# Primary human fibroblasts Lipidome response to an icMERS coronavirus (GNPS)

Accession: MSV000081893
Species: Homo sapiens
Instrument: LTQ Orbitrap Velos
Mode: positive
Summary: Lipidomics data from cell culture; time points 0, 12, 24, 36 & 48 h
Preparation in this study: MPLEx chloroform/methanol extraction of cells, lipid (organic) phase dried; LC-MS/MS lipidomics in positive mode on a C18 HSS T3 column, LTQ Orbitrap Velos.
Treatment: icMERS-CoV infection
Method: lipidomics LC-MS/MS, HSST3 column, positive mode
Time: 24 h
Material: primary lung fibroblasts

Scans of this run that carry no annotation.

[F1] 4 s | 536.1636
Peak m/z:
415.0372, 359.0292, 344.9768, 341.0182, 326.9662, 299.0622, 281.0516, 239.0952, 225.0434, 223.0637, 221.0845, 167.0557, 149.0451
INTENSITY:
424, 155, 187, 76, 44, 999, 546, 64, 33, 91, 95, 155, 491

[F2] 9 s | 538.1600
Peak m/z:
419.8535, 417.0346, 361.0259, 346.9743, 344.9756, 301.0591, 300.0626, 299.0620, 283.0487, 282.0515, 281.0513, 167.0555, 151.0418, 149.0450
INTENSITY:
183, 259, 170, 448, 168, 973, 403, 880, 539, 228, 503, 352, 294, 999

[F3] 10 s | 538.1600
Peak m/z:
521.1843, 520.4633, 505.1255, 283.0291, 282.0440, 281.0161
INTENSITY:
999, 98, 378, 115, 35, 60

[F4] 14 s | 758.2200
Peak m/z:
503.1069, 429.0882, 415.0364, 359.0287, 355.0699, 344.9767, 341.0177, 299.0619, 281.0511, 239.0951, 225.0428, 221.0842, 167.0556, 149.0449
INTENSITY:
136, 381, 621, 712, 520, 119, 322, 999, 631, 225, 298, 390, 194, 535

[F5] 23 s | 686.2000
Peak m/z:
431.0869, 430.0891, 429.0887, 361.0256, 360.0285, 359.0278, 357.0674, 356.0711, 355.0703, 343.0174, 341.0186, 225.0431, 221.0841, 149.0451
INTENSITY:
999, 335, 400, 910, 463, 776, 649, 311, 679, 345, 389, 306, 446, 321

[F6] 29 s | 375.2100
Peak m/z:
359.2231, 358.3403, 357.2694, 345.3774, 340.2300, 329.3642, 319.3514, 317.0735, 316.1239, 315.1497, 312.2643, 298.1205, 293.2408, 265.2382
INTENSITY:
124, 606, 999, 116, 120, 113, 105, 159, 137, 463, 138, 181, 129, 113

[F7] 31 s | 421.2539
Peak m/z:
404.1066, 403.1682, 385.2856, 379.3839, 377.2725, 376.4042, 369.0849, 363.1244, 362.0219, 361.2040, 359.3069, 293.1391, 277.1082, 267.2725
INTENSITY:
538, 999, 168, 140, 268, 328, 130, 276, 138, 146, 138, 154, 141, 181

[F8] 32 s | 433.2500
Peak m/z:
322.9168, 320.9193, 212.9472, 210.9501, 208.9531, 98.9844
INTENSITY:
31, 47, 31, 276, 226, 999

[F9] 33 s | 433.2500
Peak m/z:
416.3634, 415.2997, 373.1587, 345.1692, 323.8709, 322.9217, 321.9805, 320.9504, 318.9566, 289.3098, 285.2097, 210.9768, 208.9529
INTENSITY:
101, 220, 100, 91, 93, 697, 62, 999, 160, 38, 30, 119, 118

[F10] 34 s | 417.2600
Peak m/z:
400.1333, 399.2325, 382.2439, 381.1783, 373.1312, 371.8982, 361.2273, 358.0516, 357.1122, 343.1471, 329.3184, 326.9801, 253.2452, 200.1845
INTENSITY:
650, 999, 261, 414, 680, 235, 148, 131, 353, 142, 236, 181, 135, 133

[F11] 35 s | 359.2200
Peak m/z:
342.1927, 341.1105, 325.2441, 324.2768, 323.2661, 315.0876, 314.2863, 313.2300, 301.0073, 299.0795, 271.1806, 241.2351, 236.9566, 213.0992
INTENSITY:
349, 999, 156, 114, 132, 161, 90, 103, 300, 260, 144, 91, 87, 123

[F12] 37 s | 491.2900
Peak m/z:
474.2256, 473.2121, 456.3531, 455.4529, 447.4568, 446.4142, 433.2201, 431.1513, 429.3295, 417.2804, 410.2695, 403.2171, 301.0939, 232.2311
INTENSITY:
285, 999, 171, 210, 169, 234, 313, 450, 116, 132, 162, 192, 221, 149

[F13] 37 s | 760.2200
Peak m/z:
431.0871, 417.0351, 415.0354, 361.0257, 360.0291, 359.0282, 357.0674, 355.0704, 301.0591, 300.0627, 299.0620, 281.0515, 221.0843, 149.0449
INTENSITY:
297, 570, 323, 402, 253, 538, 301, 386, 481, 332, 999, 511, 396, 694

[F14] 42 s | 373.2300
Peak m/z:
357.2158, 356.2499, 355.1958, 338.3276, 329.1498, 328.2151, 313.1601, 310.0585, 263.0610, 261.1850, 241.1590, 227.1410, 187.0920, 129.0258
INTENSITY:
333, 460, 999, 162, 254, 130, 470, 183, 125, 138, 134, 160, 128, 119

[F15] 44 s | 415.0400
Peak m/z:
398.2656, 397.2249, 396.4688, 380.0966, 379.2038, 371.1238, 370.3333, 369.3189, 355.0783, 351.1817, 326.9169, 285.1374, 283.2213, 209.0732
INTENSITY:
496, 999, 461, 206, 279, 356, 228, 345, 496, 192, 813, 313, 339, 267

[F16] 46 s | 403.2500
Peak m/z:
386.3090, 385.1273, 367.3238, 359.1264, 358.1309, 357.1736, 343.2249, 329.2448, 316.9860, 305.0841, 271.2494, 255.2267, 251.1584, 237.8774
INTENSITY:
724, 999, 275, 479, 168, 161, 401, 437, 173, 171, 210, 202, 240, 181

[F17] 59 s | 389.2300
Peak m/z:
372.2824, 371.1523, 354.2098, 348.2659, 345.3394, 344.2766, 343.3039, 329.1906, 301.3168, 279.2907, 277.2190, 269.2027, 255.1532, 220.9830
INTENSITY:
926, 999, 176, 221, 86, 90, 78, 196, 95, 125, 79, 80, 109, 134

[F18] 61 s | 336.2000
Peak m/z:
319.2504, 318.2698, 300.9332, 291.2309, 290.2336, 283.1498, 273.1634, 252.0099, 238.0921, 193.2330, 173.1676, 138.0584, 123.0849, 115.1236
INTENSITY:
730, 999, 290, 325, 212, 293, 116, 131, 124, 115, 138, 151, 189, 123

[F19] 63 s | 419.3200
Peak m/z:
402.1780, 401.2557, 375.3310, 373.3887, 359.9544, 359.2035, 356.0828, 345.1716, 299.2472, 293.2181, 275.2351, 271.1640, 148.9568, 127.1105
INTENSITY:
433, 999, 109, 114, 121, 411, 128, 179, 164, 503, 976, 147, 113, 784

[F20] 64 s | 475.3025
Peak m/z:
458.2344, 457.2509, 431.3727, 430.2892, 417.1948, 415.1364, 399.2152, 387.1525, 369.3704, 325.2982, 299.1031, 293.1324, 179.0661, 171.1029
INTENSITY:
678, 999, 200, 195, 209, 381, 369, 289, 174, 163, 180, 170, 207, 155

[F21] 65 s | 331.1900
Peak m/z:
314.2177, 313.2519, 296.2698, 295.2666, 287.7659, 285.3043, 273.3252, 270.9196, 255.0710, 253.0814, 218.0581, 211.1421, 183.1217, 177.0119
INTENSITY:
346, 746, 121, 145, 100, 162, 168, 175, 255, 999, 189, 104, 185, 139

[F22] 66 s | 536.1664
Peak m/z:
503.1080, 415.0367, 359.0288, 344.9765, 341.0178, 326.9655, 299.0619, 281.0513, 239.0948, 225.0429, 223.0636, 221.0843, 167.0555, 149.0449
INTENSITY:
31, 457, 155, 218, 84, 38, 999, 556, 68, 41, 106, 97, 165, 494

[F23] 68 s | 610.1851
Peak m/z:
418.9954, 415.0365, 400.9850, 355.0699, 344.9762, 299.0618, 285.0097, 281.0513, 266.9989, 239.0948, 221.0842, 167.0555, 149.0449
INTENSITY:
77, 98, 98, 999, 51, 206, 287, 110, 30, 161, 243, 55, 160

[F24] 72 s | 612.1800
Peak m/z:
420.9941, 402.9825, 357.0678, 356.0705, 355.0700, 301.0591, 299.0620, 287.0068, 286.0100, 285.0098, 239.0950, 223.0808, 221.0844, 149.0450
INTENSITY:
240, 333, 999, 397, 636, 405, 409, 709, 353, 942, 423, 218, 560, 619

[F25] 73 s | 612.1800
Peak m/z:
595.3146, 594.3696, 579.2221, 373.1394, 371.1693, 357.0874, 356.1096, 355.0909, 283.1151, 282.0760, 281.0795, 221.1447
INTENSITY:
52, 41, 85, 73, 38, 999, 353, 471, 42, 30, 37, 33

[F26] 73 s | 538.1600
Peak m/z:
417.0347, 416.0367, 361.0258, 346.9738, 344.9753, 301.0588, 300.0621, 299.0619, 283.0485, 282.0518, 281.0511, 167.0555, 151.0414, 149.0449
INTENSITY:
781, 138, 216, 234, 117, 999, 368, 878, 530, 198, 461, 226, 231, 807

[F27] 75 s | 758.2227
Peak m/z:
429.0880, 415.0366, 359.0287, 355.0700, 344.9755, 341.0176, 299.0618, 285.0096, 281.0512, 239.0949, 225.0430, 221.0841, 167.0555, 149.0450
INTENSITY:
118, 474, 671, 424, 153, 298, 999, 117, 529, 204, 283, 315, 150, 574

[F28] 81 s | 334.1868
Peak m/z:
317.1700, 316.1819, 299.1235, 274.1553, 204.1181, 189.2161, 171.0642, 169.0956, 157.1586, 131.0916, 115.0223, 113.1467, 111.1018, 101.1046
INTENSITY:
999, 585, 125, 198, 162, 133, 361, 189, 355, 122, 330, 218, 209, 237

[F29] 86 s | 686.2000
Peak m/z:
431.0871, 361.0261, 360.0292, 359.0290, 357.0678, 356.0706, 355.0697, 343.0162, 341.0180, 285.0098, 239.0952, 225.0435, 221.0844, 149.0449
INTENSITY:
487, 999, 465, 852, 562, 257, 526, 416, 392, 253, 243, 428, 405, 503

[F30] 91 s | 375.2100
Peak m/z:
358.2113, 357.1688, 340.3732, 339.3700, 331.1468, 315.1460, 314.1629, 311.2128, 303.0968, 298.2675, 277.2274, 265.0236, 247.2768, 151.1398
INTENSITY:
819, 999, 160, 236, 270, 350, 152, 185, 239, 192, 129, 195, 154, 125

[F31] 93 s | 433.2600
Peak m/z:
322.9168, 320.9182, 210.9500, 208.9532, 98.9843
INTENSITY:
62, 74, 356, 265, 999

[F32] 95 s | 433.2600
Peak m/z:
416.2970, 415.3041, 397.2069, 373.1932, 345.0818, 323.9261, 322.9865, 321.9111, 320.9267, 319.0291, 211.0127, 208.9826
INTENSITY:
125, 139, 66, 64, 56, 37, 674, 71, 999, 129, 145, 64

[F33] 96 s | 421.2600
Peak m/z:
404.0111, 403.2004, 386.3425, 385.2746, 376.3945, 375.3870, 363.0933, 361.1158, 359.2078, 333.2649, 321.1602, 236.2699, 180.1920, 143.0650
INTENSITY:
201, 999, 92, 255, 305, 119, 162, 342, 107, 121, 157, 88, 135, 99

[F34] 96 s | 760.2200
Peak m/z:
417.0348, 415.0368, 361.0256, 359.0283, 355.0698, 341.0172, 301.0588, 300.0618, 299.0620, 281.0512, 239.0953, 225.0429, 221.0841, 149.0450
INTENSITY:
410, 219, 426, 601, 256, 260, 407, 286, 999, 491, 270, 279, 325, 732

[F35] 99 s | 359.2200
Peak m/z:
342.3030, 341.2723, 317.1302, 299.2040, 297.1289, 296.2394, 273.1113, 271.2008, 239.0971, 213.1298, 211.1183, 198.1034, 197.2080, 181.0879
INTENSITY:
325, 999, 93, 214, 121, 84, 70, 133, 73, 83, 69, 84, 88, 75

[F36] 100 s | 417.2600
Peak m/z:
401.2971, 400.3566, 399.2922, 382.3462, 381.3122, 372.9414, 361.2232, 359.1575, 357.0746, 355.2124, 354.0732, 343.2626, 341.1987, 329.0370
INTENSITY:
90, 341, 999, 144, 103, 284, 134, 88, 137, 113, 84, 135, 92, 95

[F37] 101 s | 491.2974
Peak m/z:
474.1234, 473.2728, 456.2962, 455.2106, 447.9073, 447.1095, 433.1128, 431.2150, 428.3934, 420.2292, 403.1698, 359.1742, 319.2561, 271.0917
INTENSITY:
301, 999, 229, 178, 228, 281, 382, 378, 210, 225, 529, 163, 185, 281

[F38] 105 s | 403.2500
Peak m/z:
386.3237, 385.3934, 368.4118, 367.2479, 359.0688, 345.1117, 343.1163, 341.1065, 340.3872, 329.2982, 305.1722, 273.2749, 255.1846, 197.1536
INTENSITY:
600, 999, 119, 191, 384, 126, 344, 119, 221, 240, 161, 197, 199, 146

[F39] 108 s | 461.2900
Peak m/z:
445.5434, 444.3510, 443.2567, 430.2558, 427.3914, 426.4266, 425.2549, 418.0416, 410.1148, 403.1424, 401.0140, 398.2613, 373.2899, 329.2476
INTENSITY:
125, 421, 999, 195, 129, 116, 153, 124, 155, 234, 295, 122, 206, 288

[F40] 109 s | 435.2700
Peak m/z:
418.2159, 417.2469, 399.3213, 391.0511, 390.4279, 377.2888, 375.1353, 337.2143, 324.8319, 323.8853, 322.9806, 322.0289, 321.0201, 213.0510
INTENSITY:
100, 673, 103, 102, 78, 95, 183, 103, 576, 114, 999, 82, 395, 162

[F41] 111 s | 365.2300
Peak m/z:
348.3400, 347.2123, 329.1440, 323.1516, 319.2159, 307.2083, 305.3523, 293.2124, 277.2154, 265.0681, 235.2072, 191.0907, 181.1198, 137.0685
INTENSITY:
137, 999, 94, 76, 107, 259, 191, 81, 117, 102, 48, 54, 42, 48

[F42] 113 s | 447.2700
Peak m/z:
431.1140, 430.2716, 429.1910, 387.0573, 384.1020, 361.0140, 359.1190, 341.1107, 307.2188, 289.1102, 148.9781, 140.9582
INTENSITY:
999, 190, 211, 70, 42, 31, 33, 32, 98, 80, 37, 69

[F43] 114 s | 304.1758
Peak m/z:
287.9437, 287.0949, 286.1742, 262.1247, 261.0672, 260.0428, 251.2450, 245.1229, 241.1528, 227.1159, 202.9125, 175.0735, 173.9959, 139.0870
INTENSITY:
130, 999, 426, 64, 240, 64, 80, 90, 96, 94, 64, 93, 86, 80

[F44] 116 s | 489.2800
Peak m/z:
472.2657, 471.2649, 461.3587, 454.3741, 453.2449, 445.2371, 429.0668, 427.0036, 412.2017, 405.0949, 402.1123, 401.1935, 328.3245, 327.3282
INTENSITY:
999, 706, 204, 379, 204, 161, 324, 216, 155, 364, 215, 387, 483, 439

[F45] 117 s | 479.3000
Peak m/z:
462.2502, 461.1883, 444.3158, 443.6577, 438.9350, 436.1169, 435.1829, 421.2765, 420.0454, 419.0838, 417.3289, 403.2346, 363.1947, 323.1923
INTENSITY:
971, 999, 224, 218, 129, 141, 190, 361, 132, 577, 190, 144, 138, 138

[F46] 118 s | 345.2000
Peak m/z:
328.3337, 327.1914, 309.2025, 302.1651, 285.1268, 271.2149, 259.0493, 255.2766, 233.1302, 228.0894, 193.1287, 179.0761, 173.0042, 165.1068
INTENSITY:
319, 999, 134, 80, 119, 201, 128, 151, 193, 83, 99, 93, 124, 144

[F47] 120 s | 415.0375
Peak m/z:
411.3739, 398.1824, 397.3076, 379.1163, 371.0356, 369.2109, 357.1795, 356.0357, 355.0253, 341.2222, 327.0986, 285.1394, 256.9321, 223.2189
INTENSITY:
328, 296, 999, 435, 248, 244, 193, 374, 654, 206, 552, 234, 193, 197

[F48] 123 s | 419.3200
Peak m/z:
402.3636, 401.3033, 385.2314, 375.1649, 359.1026, 356.9797, 342.3522, 317.1960, 293.2519, 275.1634, 271.2002, 261.2080, 211.2495, 127.0873
INTENSITY:
259, 584, 64, 135, 68, 66, 76, 71, 468, 999, 75, 69, 74, 442

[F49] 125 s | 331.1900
Peak m/z:
314.1663, 313.1918, 295.2113, 287.2377, 271.0978, 257.2100, 255.1082, 252.9554, 243.1558, 221.0723, 207.2484, 184.0202, 179.1357, 175.1871
INTENSITY:
523, 795, 162, 327, 462, 127, 396, 999, 239, 137, 136, 192, 137, 132

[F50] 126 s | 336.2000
Peak m/z:
319.1982, 318.2177, 308.2205, 301.1453, 293.9449, 283.2518, 278.2728, 251.0706, 245.1811, 235.1747, 175.1034, 169.1608, 137.0248, 131.1092
INTENSITY:
976, 999, 145, 239, 121, 145, 393, 178, 153, 130, 128, 160, 243, 143

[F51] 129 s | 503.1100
Peak m/z:
486.1264, 485.4072, 466.5236, 459.6660, 445.2577, 443.0501, 418.2175, 415.0849, 383.2813, 371.3530, 341.1007, 299.0818, 281.0960, 221.1566
INTENSITY:
156, 211, 72, 113, 89, 109, 78, 474, 85, 93, 249, 100, 999, 130

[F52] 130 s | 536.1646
Peak m/z:
415.0369, 359.0289, 344.9766, 341.0181, 326.9659, 299.0620, 281.0515, 239.0950, 225.0432, 223.0636, 221.0844, 167.0556, 149.0450
INTENSITY:
446, 153, 202, 78, 39, 999, 557, 68, 42, 93, 98, 160, 496

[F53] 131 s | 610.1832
Peak m/z:
418.9954, 415.0367, 400.9852, 355.0701, 344.9763, 299.0620, 285.0098, 281.0513, 239.0949, 221.0843, 167.0555, 149.0450
INTENSITY:
80, 108, 107, 999, 47, 222, 297, 127, 162, 251, 58, 157

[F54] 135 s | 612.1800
Peak m/z:
420.9929, 402.9847, 357.0678, 356.0710, 355.0706, 301.0595, 299.0619, 287.0070, 286.0104, 285.0100, 239.0954, 221.0845, 167.0555, 149.0451
INTENSITY:
254, 273, 840, 320, 560, 402, 423, 718, 357, 999, 373, 577, 245, 761

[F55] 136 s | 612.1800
Peak m/z:
595.0555, 579.2433, 373.1615, 371.0236, 357.0665, 356.0764, 355.0562, 282.9607, 281.0799, 221.0625
INTENSITY:
74, 94, 60, 30, 999, 374, 503, 33, 35, 52

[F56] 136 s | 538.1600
Peak m/z:
417.0352, 416.0378, 361.0263, 346.9743, 301.0591, 300.0627, 299.0620, 283.0486, 282.0519, 281.0515, 223.0649, 167.0556, 151.0417, 149.0450
INTENSITY:
761, 128, 196, 288, 999, 376, 854, 515, 213, 454, 123, 291, 219, 730

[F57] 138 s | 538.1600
Peak m/z:
521.1710, 505.2354, 283.0780, 282.0450, 281.0733
INTENSITY:
999, 369, 103, 38, 73

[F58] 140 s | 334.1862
Peak m/z:
317.1599, 316.3025, 299.2171, 292.7504, 271.0051, 267.1532, 257.1333, 171.1417, 167.1219, 149.1241, 113.1345, 109.1429, 101.0761, 97.1353
INTENSITY:
999, 490, 203, 272, 220, 177, 232, 366, 335, 249, 457, 174, 380, 171

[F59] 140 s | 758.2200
Peak m/z:
503.1079, 429.0895, 415.0369, 359.0287, 355.0701, 344.9759, 341.0179, 299.0621, 281.0514, 239.0951, 225.0431, 221.0842, 167.0555, 149.0450
INTENSITY:
153, 307, 605, 629, 506, 92, 263, 999, 560, 182, 259, 308, 129, 477

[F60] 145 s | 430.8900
Peak m/z:
414.2200, 413.3222, 412.4974, 343.1581, 342.1579, 341.1571, 333.0112, 321.8142, 320.9658, 320.3210, 318.9906, 211.0152, 209.0581
INTENSITY:
31, 124, 40, 265, 77, 45, 74, 30, 999, 37, 552, 55, 145
